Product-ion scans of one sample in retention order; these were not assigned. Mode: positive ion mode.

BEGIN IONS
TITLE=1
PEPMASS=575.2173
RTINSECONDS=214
103.0589 7
153.0308 7
226.0654 7
233.0763 12
261.1060 47
265.1481 8
272.0611 6
287.0492 12
328.0724 7
337.1027 100
338.1051 10
348.1289 7
353.1626 7
365.1356 69
366.1363 28
413.1533 8
478.1451 6
575.2142 31
END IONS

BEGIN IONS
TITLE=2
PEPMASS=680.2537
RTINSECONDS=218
181.0489 1
193.0677 1
243.0887 2
332.1103 1
337.1045 46
338.1063 9
338.2163 2
340.1115 1
344.1160 1
362.0694 1
365.1348 100
366.1344 20
367.1400 4
372.1115 1
399.0586 1
441.0730 2
533.1632 1
575.2115 1
END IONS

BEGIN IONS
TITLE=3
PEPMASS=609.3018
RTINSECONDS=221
151.0382 1
160.0404 2
181.0451 2
265.1347 2
267.1551 100
267.2007 2
268.1603 16
269.1649 3
293.1013 1
293.1345 6
295.1488 3
332.0851 2
337.1024 8
338.1052 2
344.1083 1
365.1368 19
366.1403 4
369.1560 1
END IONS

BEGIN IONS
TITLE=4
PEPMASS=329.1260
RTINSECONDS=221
105.0335 81
113.0586 7
115.0562 7
149.0583 100
153.0257 7
156.0174 7
177.0423 17
181.0496 11
183.0350 7
185.0429 9
197.0108 7
197.0596 9
198.1062 7
201.0945 7
221.0967 7
229.0921 10
247.0851 10
254.0442 12
END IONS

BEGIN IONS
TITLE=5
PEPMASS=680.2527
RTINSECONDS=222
89.0588 1
163.0710 1
181.0482 1
203.0250 1
243.0994 1
337.1026 40
337.1655 1
338.1081 7
339.1053 2
365.1349 100
365.1909 2
366.1369 21
367.1464 1
502.1497 1
END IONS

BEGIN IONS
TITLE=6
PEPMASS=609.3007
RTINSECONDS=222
123.0402 3
186.0152 4
265.1432 4
266.1463 6
267.1552 100
268.1598 17
293.1317 8
294.1768 3
295.1519 9
297.1653 4
304.0199 3
337.1043 13
338.0963 5
339.1035 3
365.1364 23
366.1379 6
416.1112 4
419.1382 7
END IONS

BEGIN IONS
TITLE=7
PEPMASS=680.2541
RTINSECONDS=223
87.0440 2
133.0862 2
273.1039 1
337.1018 48
338.1074 10
339.1099 1
365.0894 2
365.1348 100
366.1383 20
366.1797 1
367.1586 2
478.0071 1
END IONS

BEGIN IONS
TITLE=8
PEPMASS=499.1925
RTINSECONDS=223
131.0479 12
151.0422 9
153.0827 9
161.9946 8
163.0344 8
164.9204 9
181.0488 85
199.0195 8
212.9467 9
217.0763 9
236.0464 9
250.1070 9
266.0683 9
268.1616 15
329.1090 10
337.1165 13
341.1000 9
499.1927 100
END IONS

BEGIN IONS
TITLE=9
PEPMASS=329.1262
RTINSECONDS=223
77.0422 9
105.0333 38
105.0850 5
137.0566 6
138.0573 5
149.0597 100
151.0380 11
167.0684 6
191.0743 5
194.9464 5
197.9987 5
199.0480 5
207.0468 5
211.0767 6
215.0218 12
222.0634 5
225.0608 9
259.1146 5
END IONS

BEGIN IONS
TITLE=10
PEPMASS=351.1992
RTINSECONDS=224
113.9936 11
114.0370 23
114.0578 12
115.0406 11
149.0698 13
160.0427 100
177.1151 14
191.0814 29
210.1161 13
224.0770 19
232.0389 13
233.0329 11
249.0402 17
252.0667 15
287.1192 17
303.1978 12
304.1578 10
349.1582 12
END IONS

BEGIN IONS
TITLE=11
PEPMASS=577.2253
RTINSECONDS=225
93.0686 8
233.0784 14
247.1365 10
255.0892 6
261.1076 43
262.1154 7
263.1228 18
265.1407 49
266.1428 10
267.1296 7
267.1604 23
337.1049 80
338.1063 32
351.1924 8
365.1345 86
366.1402 26
451.0929 9
577.2211 100
END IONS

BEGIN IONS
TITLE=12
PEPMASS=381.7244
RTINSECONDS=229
85.0282 10
119.0903 8
160.0538 11
199.0184 10
199.0467 8
215.0233 13
229.0648 9
235.0395 8
238.0570 8
248.1358 100
249.1434 18
251.0808 9
252.8885 11
253.0433 8
265.0601 10
272.1671 8
276.0949 9
282.1383 9
END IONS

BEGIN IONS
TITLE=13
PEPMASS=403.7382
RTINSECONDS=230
133.0844 100
163.0753 23
167.0703 35
174.0784 23
177.1082 44
196.0816 26
211.0598 25
215.0172 25
221.1327 28
233.0882 25
240.1066 45
279.0632 24
283.1742 25
299.1073 23
337.1101 23
343.1170 31
375.2004 27
383.1501 42
END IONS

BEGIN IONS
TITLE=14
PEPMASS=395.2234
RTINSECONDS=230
133.0854 100
167.0712 64
177.1092 90
181.0851 86
197.0114 84
211.0693 67
215.0261 65
225.1453 66
235.0936 75
242.9492 64
247.0937 65
258.0748 65
269.0203 63
274.0704 65
281.1121 81
283.1916 63
319.2227 63
393.1929 69
END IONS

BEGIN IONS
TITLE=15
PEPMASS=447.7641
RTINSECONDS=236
89.0908 33
102.0647 31
133.0861 97
134.0978 29
144.0731 39
166.0912 38
177.1142 100
178.1134 31
207.1108 30
233.0734 36
239.1520 42
261.1097 35
263.0792 83
283.1760 39
387.1569 30
425.2195 40
425.7264 54
446.1826 36
END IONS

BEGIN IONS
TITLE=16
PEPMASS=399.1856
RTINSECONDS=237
155.0553 4
173.0676 5
175.0586 4
191.0745 7
193.0694 16
203.1136 6
211.0870 60
212.0881 9
213.0775 6
229.0916 100
230.0914 24
231.0900 7
247.1011 93
248.1017 22
249.1001 7
263.0819 4
381.1752 17
399.1806 11
END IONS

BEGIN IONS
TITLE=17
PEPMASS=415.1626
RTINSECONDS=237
107.0498 3
153.0184 4
165.0209 3
171.0348 5
189.0420 13
201.0844 3
207.0557 5
209.0485 21
211.0785 3
227.0576 39
229.0866 5
233.0715 5
245.0682 100
246.0726 11
247.0994 4
263.0786 57
264.0822 10
281.0935 6
END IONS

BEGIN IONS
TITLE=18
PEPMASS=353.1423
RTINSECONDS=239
107.0489 100
145.0657 10
158.9970 19
177.0050 37
181.0479 11
189.0235 13
195.0162 20
225.0430 11
247.1048 18
259.0883 30
263.0826 10
267.0865 15
268.0966 18
291.0876 29
309.1022 11
335.2131 25
351.1727 27
351.2183 20
END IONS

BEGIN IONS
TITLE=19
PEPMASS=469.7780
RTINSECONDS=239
89.0573 40
107.0484 27
133.0840 60
177.1086 86
185.0423 39
221.1420 34
239.1545 41
242.0234 24
245.0693 44
259.0903 38
261.1096 100
263.0774 35
265.1695 27
285.1221 24
301.1214 24
347.0722 26
387.6602 25
441.1122 25
END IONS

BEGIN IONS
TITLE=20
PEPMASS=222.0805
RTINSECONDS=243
101.0198 6
105.0328 58
106.0371 5
119.0397 4
137.0181 4
145.0150 4
146.0229 3
149.0574 8
181.0351 26
182.0354 6
183.0295 4
189.0407 7
199.0437 100
200.0506 9
201.0457 17
202.0491 4
207.0507 11
209.0521 4
END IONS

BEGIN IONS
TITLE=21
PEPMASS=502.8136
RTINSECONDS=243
133.0802 6
177.1120 8
181.0500 9
185.0784 5
233.0787 33
249.0390 6
267.0535 27
268.0556 7
285.0639 48
293.1332 14
295.0467 100
295.1487 19
311.0777 6
313.0580 74
397.1473 6
500.2000 15
501.2094 10
501.2600 7
END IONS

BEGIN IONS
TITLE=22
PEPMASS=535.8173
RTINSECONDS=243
133.0863 65
149.0576 18
177.1118 32
181.0479 52
185.0790 29
221.1368 35
233.0777 52
267.1518 20
285.0626 18
323.1494 24
324.1003 76
324.1445 22
325.1300 28
325.1954 100
326.1974 25
337.0973 21
429.1512 27
505.2957 18
END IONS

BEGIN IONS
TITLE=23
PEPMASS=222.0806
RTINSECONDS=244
105.0337 71
106.0375 6
137.0420 6
147.0058 3
149.0587 17
150.0634 4
163.0238 16
164.0246 3
165.0208 6
173.0184 4
181.0337 27
182.0368 6
183.0304 3
189.0398 6
199.0449 100
200.0470 23
201.0430 15
207.0498 7
END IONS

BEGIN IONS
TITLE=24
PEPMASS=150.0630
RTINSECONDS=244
75.0296 5
77.0399 44
78.0417 8
95.0467 4
105.0329 100
106.0356 16
116.0489 3
119.0736 2
134.1084 5
135.0956 3
END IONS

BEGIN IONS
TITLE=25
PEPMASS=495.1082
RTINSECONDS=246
151.0390 10
160.9899 17
179.0022 18
181.0490 18
197.0120 25
215.0217 73
216.0214 5
233.0789 5
249.0414 24
267.0524 68
268.0576 6
279.1339 9
285.0205 14
285.0639 100
286.0700 11
297.1498 12
303.0301 26
305.0268 10
END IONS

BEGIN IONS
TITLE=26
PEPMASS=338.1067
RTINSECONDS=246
105.0335 71
106.0368 20
145.0168 9
149.0586 18
160.9901 33
163.0266 14
179.0022 26
180.0038 11
181.0363 11
197.0111 39
207.0536 12
215.0222 100
216.0239 25
219.0139 9
233.0308 12
267.0528 15
285.0641 21
286.0664 10
END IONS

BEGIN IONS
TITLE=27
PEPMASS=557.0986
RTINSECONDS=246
197.0124 8
215.0228 8
233.0334 5
249.0423 7
267.0529 22
268.0577 3
285.0648 35
289.0580 3
301.0544 6
302.0479 3
347.0106 35
348.0150 5
349.0069 6
349.1594 4
349.2064 4
365.0197 100
366.0247 16
367.0182 7
END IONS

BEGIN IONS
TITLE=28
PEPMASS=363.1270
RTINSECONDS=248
105.0338 100
106.0363 29
163.0738 39
164.0779 46
181.0506 29
195.0704 34
211.0759 39
217.0271 24
228.0719 36
237.0756 24
258.0836 31
267.0866 22
282.1039 22
285.0632 43
309.0545 22
335.0980 26
353.1061 33
363.1264 38
END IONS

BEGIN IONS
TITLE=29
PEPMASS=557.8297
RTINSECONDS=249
89.0597 25
133.0845 42
177.1130 46
199.1270 14
233.0791 19
274.0350 13
334.0553 11
337.1045 52
347.0123 18
349.0009 14
351.1185 13
351.1615 19
351.1964 12
365.0179 100
371.1217 25
399.0992 13
515.1511 17
533.1785 16
END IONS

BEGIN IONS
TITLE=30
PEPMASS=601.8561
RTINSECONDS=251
89.0632 23
131.0694 21
133.0851 96
134.0902 35
144.0780 31
161.0742 15
177.1119 100
188.1074 31
221.1325 19
283.1752 34
313.0911 15
327.1979 14
337.1000 28
353.2178 17
365.1391 39
409.0555 14
593.3655 16
601.8531 28
END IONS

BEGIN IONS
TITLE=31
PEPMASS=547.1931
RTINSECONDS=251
233.0792 12
234.0841 2
235.0840 1
305.1308 1
337.1035 100
338.1071 15
339.1107 4
END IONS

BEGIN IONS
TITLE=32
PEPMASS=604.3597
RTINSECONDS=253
125.0576 13
133.0857 34
155.1081 12
177.1105 16
261.1067 29
263.0934 39
277.1085 17
289.1009 10
289.1298 9
293.1329 14
337.1021 50
338.1134 16
365.0970 12
365.1333 100
366.1431 35
431.0972 10
567.5110 10
601.8436 9
END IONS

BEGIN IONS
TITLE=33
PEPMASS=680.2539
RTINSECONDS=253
87.0558 1
97.0666 1
131.0903 2
177.0604 2
177.0958 1
337.1030 54
337.2057 2
337.2716 1
338.1042 13
365.1351 100
365.2099 2
366.1394 22
367.1344 2
367.1568 3
447.1369 2
466.6973 2
492.4766 2
601.2665 1
END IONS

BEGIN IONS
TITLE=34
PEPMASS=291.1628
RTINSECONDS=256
105.0342 5
139.0596 8
148.0375 4
157.0701 10
175.0770 16
176.0822 7
191.0583 4
193.0915 100
194.0925 28
195.0909 11
196.0935 4
209.0716 16
213.0945 8
231.1082 9
233.1080 4
235.0985 4
255.1439 6
273.1573 11
END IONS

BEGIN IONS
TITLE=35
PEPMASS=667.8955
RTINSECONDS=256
87.0422 12
133.0864 100
166.0894 43
177.1117 28
179.0721 12
188.1025 15
210.1160 16
221.1355 36
232.1348 12
239.1521 13
249.1412 13
254.1417 15
283.1702 16
337.1003 17
353.0865 14
355.2728 14
365.1389 13
465.7682 13
END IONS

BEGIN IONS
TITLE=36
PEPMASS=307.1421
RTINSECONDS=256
102.9727 1
127.0585 1
133.0152 1
155.0375 9
173.0475 18
191.0586 23
192.0688 1
194.0956 2
209.0686 100
210.0725 7
211.0677 2
227.0788 7
232.0860 2
307.1394 1
END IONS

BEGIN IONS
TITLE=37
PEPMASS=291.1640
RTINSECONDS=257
105.0304 4
155.0388 4
157.0718 10
158.0754 3
175.0799 13
176.0777 7
190.9570 3
191.0571 9
193.0915 100
194.0936 27
195.0880 18
209.0696 14
227.0789 4
255.1440 8
256.1455 4
273.1548 6
274.1592 4
291.1639 3
END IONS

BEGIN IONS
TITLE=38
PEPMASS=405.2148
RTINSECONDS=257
145.0150 5
149.0586 8
155.0348 12
163.1105 5
167.0696 8
173.0475 16
181.0518 5
190.9775 5
191.0571 15
197.0125 7
209.0134 5
209.0696 100
212.9362 5
213.0500 5
227.0769 11
251.0846 6
274.0287 5
345.1123 5
END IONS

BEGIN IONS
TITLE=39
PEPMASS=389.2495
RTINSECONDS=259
109.0980 5
123.1199 7
149.0249 6
173.1102 5
179.0010 5
193.0915 10
199.0454 5
202.0082 5
205.0513 5
209.0690 12
215.0237 12
217.0434 5
236.0430 5
257.0565 7
259.0616 5
333.1644 5
342.9151 5
389.2505 100
END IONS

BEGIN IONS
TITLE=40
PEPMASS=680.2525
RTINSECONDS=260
133.0509 1
139.0740 2
149.0635 2
181.0510 3
219.0988 1
227.1246 1
232.1311 1
319.0805 1
337.1020 59
338.1092 7
339.2040 1
340.1267 1
350.0821 1
365.1335 100
365.2141 1
366.1384 26
367.1376 3
367.2018 2
END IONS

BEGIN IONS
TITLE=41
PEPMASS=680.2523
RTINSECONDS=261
127.0777 1
204.1465 1
243.0964 1
301.1936 1
315.1762 1
335.1869 1
336.1873 1
337.1037 51
338.1080 11
338.1674 1
365.0561 1
365.1340 100
365.1887 2
365.3404 1
366.1371 24
367.1466 2
411.0536 1
462.1060 1
END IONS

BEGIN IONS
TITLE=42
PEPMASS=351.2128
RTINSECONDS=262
95.0837 8
109.0373 7
123.1137 10
149.0554 7
152.0232 9
171.0666 7
182.0784 8
197.0077 7
203.1437 8
207.0405 8
215.0184 9
221.0268 9
223.0664 8
233.1137 7
263.0534 8
286.0686 9
349.2060 13
351.2108 100
END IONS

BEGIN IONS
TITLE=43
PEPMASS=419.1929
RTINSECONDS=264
107.0498 9
127.0052 9
149.0617 11
188.9990 9
206.1540 10
211.0415 11
215.0228 12
219.0880 19
221.1045 28
229.0716 13
233.0760 36
247.0817 100
248.0912 9
251.0802 12
265.0940 37
289.0381 11
294.0320 9
315.0854 12
END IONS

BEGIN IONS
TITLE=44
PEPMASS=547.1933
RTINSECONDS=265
123.1202 1
207.1667 1
232.0539 1
233.0776 14
243.0515 1
247.1032 1
260.0975 1
269.0403 1
283.1808 1
287.1283 1
290.1406 1
335.1813 3
337.1036 100
338.1052 20
339.1149 2
345.1009 1
415.2126 1
457.2115 1
END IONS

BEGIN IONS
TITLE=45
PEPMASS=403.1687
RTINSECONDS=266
107.0498 100
158.9960 34
176.0332 44
185.0370 44
201.0092 27
213.0983 18
219.0152 19
225.0582 23
231.0182 29
233.0769 42
249.0297 52
249.1158 20
251.0904 35
267.0347 38
291.0374 68
317.1115 90
357.1308 29
381.1396 18
END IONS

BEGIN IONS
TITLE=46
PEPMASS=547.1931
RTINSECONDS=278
103.0536 1
123.0428 1
233.0781 12
233.1096 2
234.1395 1
235.0800 2
242.9064 1
285.0845 1
290.0959 1
311.1245 1
319.0855 1
337.1033 100
337.1940 2
338.1045 16
339.1035 2
483.5298 1
END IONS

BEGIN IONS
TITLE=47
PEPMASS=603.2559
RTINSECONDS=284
149.0603 1
233.0714 1
243.1000 1
261.1101 16
262.1119 4
262.9264 1
296.0839 1
325.0962 2
337.1007 2
355.1045 1
365.0748 1
365.1349 100
365.1965 2
366.1372 23
367.1424 1
367.2206 1
400.1057 1
403.0401 1
END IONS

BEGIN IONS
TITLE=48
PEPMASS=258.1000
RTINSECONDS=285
95.0506 3
105.0321 100
106.0375 9
107.0388 4
123.0779 5
160.9883 4
163.0743 30
184.0007 4
189.0411 3
197.0103 7
199.0820 3
203.0575 4
215.0222 13
215.0583 3
216.0256 5
216.1111 4
218.9816 3
219.0082 4
END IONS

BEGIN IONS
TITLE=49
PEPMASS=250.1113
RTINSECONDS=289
105.0327 80
115.0253 8
133.0365 10
135.0513 20
137.0473 7
163.0221 9
163.0739 8
181.0335 24
199.0440 100
200.0482 13
201.0391 9
203.0551 20
221.0653 35
222.0672 11
223.0666 9
239.0762 81
240.0786 25
241.0739 15
END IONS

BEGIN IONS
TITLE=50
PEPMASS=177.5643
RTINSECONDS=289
77.0363 13
91.0600 5
105.0330 100
112.9920 20
115.0024 9
119.0473 5
119.0849 4
130.9780 4
133.0133 5
137.1045 7
141.0332 5
149.0116 10
151.0284 16
155.0266 5
161.0140 4
165.0388 5
167.0190 4
175.9780 5
END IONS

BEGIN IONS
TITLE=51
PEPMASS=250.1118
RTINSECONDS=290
105.0341 100
106.0362 7
117.0386 9
135.0482 6
145.0118 7
163.0773 13
175.0831 8
181.0342 16
199.0441 85
200.0437 21
201.0409 15
203.0605 8
204.0509 6
221.0658 28
222.0653 9
239.0763 78
240.0780 13
241.0739 10
END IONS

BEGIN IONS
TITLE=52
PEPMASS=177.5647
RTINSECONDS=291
91.0641 6
95.0478 7
97.9912 7
104.9082 7
105.0337 100
105.0606 6
106.0403 9
111.0477 6
112.9892 8
113.9930 6
119.0468 8
131.9817 6
133.0158 18
147.0435 6
151.0273 24
158.0330 6
167.0227 6
169.0300 6
END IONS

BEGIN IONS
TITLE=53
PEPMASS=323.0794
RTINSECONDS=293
105.0331 19
120.0787 7
147.9867 7
160.9958 6
165.0217 8
166.9924 7
177.1637 8
178.0741 6
178.9974 26
184.0047 7
189.0018 6
197.0117 35
202.0174 7
215.0226 100
232.0568 7
238.0934 6
255.0896 7
289.1422 8
END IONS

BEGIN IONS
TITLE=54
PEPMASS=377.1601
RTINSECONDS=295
105.0333 22
145.0692 6
160.9895 14
179.0000 13
197.0113 17
197.0820 37
206.0874 11
209.0675 10
215.0211 66
233.0312 7
255.0524 8
258.1003 100
259.1061 7
277.0738 19
295.0836 58
296.0884 10
313.0940 31
314.0966 5
END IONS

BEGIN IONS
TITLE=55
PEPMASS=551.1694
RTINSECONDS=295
160.9897 11
178.9987 9
197.0131 22
215.0225 100
237.0448 8
255.0542 15
261.1099 21
277.0730 31
295.0836 83
296.0872 13
313.0476 37
313.0953 90
314.0974 16
315.0507 13
331.0601 65
332.0668 10
333.0576 25
515.1922 13
END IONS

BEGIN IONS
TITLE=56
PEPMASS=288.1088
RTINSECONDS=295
105.0326 58
128.9868 10
135.1181 10
149.0590 31
158.0921 10
163.0718 21
169.1187 13
171.0288 16
189.0403 12
191.0616 14
197.0092 33
209.0706 10
215.0211 100
233.0378 14
245.9711 11
254.1278 9
255.0455 11
277.0705 12
END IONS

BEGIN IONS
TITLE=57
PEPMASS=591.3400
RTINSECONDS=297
213.0966 3
221.1077 3
231.1071 4
253.1278 4
261.1089 96
262.1109 12
271.1389 8
272.1382 3
317.2034 3
335.2050 11
336.2062 7
351.1765 3
353.2262 100
354.2288 21
355.2208 6
371.2252 19
372.2289 6
373.2270 6
END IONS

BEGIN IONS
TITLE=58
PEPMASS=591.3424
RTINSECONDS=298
231.1067 4
232.1098 3
253.1217 3
261.1085 94
262.1114 16
271.1365 7
272.1314 3
318.1957 3
335.2065 12
349.1938 5
351.1746 4
353.2274 100
354.2275 22
355.2245 3
365.1359 3
371.2271 16
372.2295 6
373.2195 4
END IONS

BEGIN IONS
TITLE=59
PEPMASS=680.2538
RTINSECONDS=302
82.0720 1
125.0603 1
259.1093 1
261.1101 1
279.1635 1
325.1975 1
337.1030 47
338.1069 10
352.2037 1
365.1347 100
366.0703 2
366.1370 18
367.1360 2
368.7872 1
369.2073 1
370.1944 1
417.1202 1
448.2307 1
END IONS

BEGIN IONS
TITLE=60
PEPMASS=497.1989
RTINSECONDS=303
117.0684 4
137.0621 3
175.1090 2
193.1190 3
233.0762 3
259.0925 7
260.0958 5
261.1090 100
261.8569 3
262.1105 11
317.1354 9
328.1392 3
355.1521 2
359.2444 3
377.1541 10
421.1849 2
437.1722 13
497.1984 7
END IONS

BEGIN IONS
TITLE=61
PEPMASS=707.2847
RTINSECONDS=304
109.0616 4
147.0766 4
167.1034 4
184.0755 7
193.1092 5
209.1332 4
243.0965 4
302.0652 5
333.8451 4
337.0986 10
346.1859 4
365.1355 100
366.1362 28
407.0465 5
436.8096 4
455.0887 5
547.7868 4
581.1603 4
END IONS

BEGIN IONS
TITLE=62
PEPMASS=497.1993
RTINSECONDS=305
107.0883 4
117.0714 7
129.0696 5
145.1049 4
175.1100 6
257.1122 3
259.0949 9
259.1306 3
261.1090 100
261.1502 3
262.1079 9
289.1438 3
317.1369 10
377.1538 11
379.1220 3
383.2519 3
437.1805 7
497.1937 10
END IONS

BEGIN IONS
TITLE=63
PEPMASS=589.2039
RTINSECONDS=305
135.0824 4
163.0706 4
261.1089 6
273.1476 4
275.0861 25
275.1190 4
313.1325 4
332.9131 4
337.1030 100
338.1041 27
347.0089 4
349.1876 4
351.2245 6
364.1982 3
365.1348 6
366.1350 4
376.1956 4
395.1333 4
END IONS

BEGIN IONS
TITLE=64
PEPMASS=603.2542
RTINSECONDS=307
149.0595 2
259.0917 18
260.0881 2
261.1035 15
262.1104 4
263.1253 2
337.1042 4
363.1705 2
365.1343 100
366.1360 14
367.1345 2
397.0212 2
432.8169 2
433.8970 2
442.8112 2
442.9684 2
472.0259 2
561.6204 2
END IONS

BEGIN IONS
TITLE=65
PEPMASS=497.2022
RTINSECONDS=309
91.0539 8
108.0420 5
129.0660 4
131.0832 5
135.1016 4
203.1042 4
215.0173 7
235.1292 8
245.0685 4
259.0935 100
260.0991 14
261.1089 92
262.1157 21
317.1246 4
337.1029 7
377.1582 14
437.1787 12
438.1844 6
END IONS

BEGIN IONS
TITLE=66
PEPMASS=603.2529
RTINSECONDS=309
243.1004 4
244.1033 2
245.0757 2
259.0922 11
261.1097 18
262.1103 4
278.0725 2
308.1424 2
323.1167 2
337.1009 5
365.1344 100
366.1386 23
367.1384 3
389.0423 2
399.1231 2
406.8508 3
482.1497 2
545.2072 2
END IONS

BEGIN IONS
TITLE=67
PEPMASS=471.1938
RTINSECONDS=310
105.0344 7
171.1135 6
181.0498 8
190.1013 7
198.8908 6
209.1228 7
215.0220 7
231.0911 7
233.0782 36
245.0783 6
247.1302 6
259.0944 23
260.0960 9
261.1090 100
262.1049 16
284.1303 8
302.8596 7
451.1923 6
END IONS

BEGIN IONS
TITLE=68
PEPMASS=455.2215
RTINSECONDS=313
109.0942 8
151.0193 8
211.0747 7
229.0904 23
233.0789 9
237.0890 10
243.1000 7
247.1013 10
248.1047 10
267.1254 13
285.1172 53
286.1200 8
287.1066 10
319.2201 8
339.0718 8
347.1833 7
399.1855 15
455.2206 100
END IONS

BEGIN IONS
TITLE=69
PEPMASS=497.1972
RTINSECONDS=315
131.0854 14
149.0619 10
181.0883 5
186.0448 7
195.0325 6
216.1125 7
235.1332 5
247.0172 6
259.0957 12
261.1098 100
262.1147 6
265.0792 6
285.0529 6
317.1419 8
337.1030 8
437.1109 7
437.1712 9
497.1946 14
END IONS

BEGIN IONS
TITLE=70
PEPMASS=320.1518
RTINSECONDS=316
97.0684 9
107.0488 100
108.0525 16
109.0993 11
133.0624 12
160.9883 16
161.0597 9
163.0760 10
170.0669 10
181.0538 9
203.0428 10
215.0689 11
233.0875 16
235.0617 12
249.0880 10
251.0967 19
267.0824 14
277.1122 9
END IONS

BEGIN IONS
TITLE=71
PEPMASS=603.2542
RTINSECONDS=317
105.0701 3
149.0635 3
230.0759 3
259.0897 4
261.1054 27
262.1134 9
271.1982 3
319.0477 5
337.1015 29
338.1099 5
365.1327 100
366.1387 20
367.1347 4
375.1113 4
382.9576 4
399.1216 4
433.8594 3
439.3170 3
END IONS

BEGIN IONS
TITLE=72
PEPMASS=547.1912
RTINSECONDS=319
105.0284 2
127.0736 2
132.0233 2
133.1017 2
135.0779 2
233.0772 11
261.1099 6
275.1230 2
319.0908 2
337.0535 2
337.1029 100
337.3164 2
338.1063 13
339.1066 2
364.0135 2
374.9982 2
440.4423 2
505.0610 2
END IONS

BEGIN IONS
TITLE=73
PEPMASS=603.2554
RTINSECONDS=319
140.0128 3
167.1098 4
169.1094 4
190.1075 5
219.9685 4
261.1074 26
262.1110 6
291.1222 4
332.0988 7
337.1020 10
338.1059 4
365.1339 100
366.1360 30
367.1403 5
428.9195 3
432.2267 3
434.0244 3
507.5009 3
END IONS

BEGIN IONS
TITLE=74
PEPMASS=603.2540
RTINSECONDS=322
101.0598 3
105.0537 4
117.0713 4
123.1178 3
149.0554 4
150.0609 5
173.0886 4
218.1294 4
234.1157 4
235.0520 4
243.0975 7
261.1062 23
295.1526 3
319.1606 4
337.1037 11
365.1342 100
366.1388 29
397.2350 4
END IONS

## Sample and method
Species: Homo sapiens
Acquired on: maXis
Study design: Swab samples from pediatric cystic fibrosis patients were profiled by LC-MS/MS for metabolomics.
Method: maXis LC-MS/MS
Clinical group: pediatric cystic fibrosis
Project: Pediatric CF samples
Tags: Cystic fibrosis, pediatric
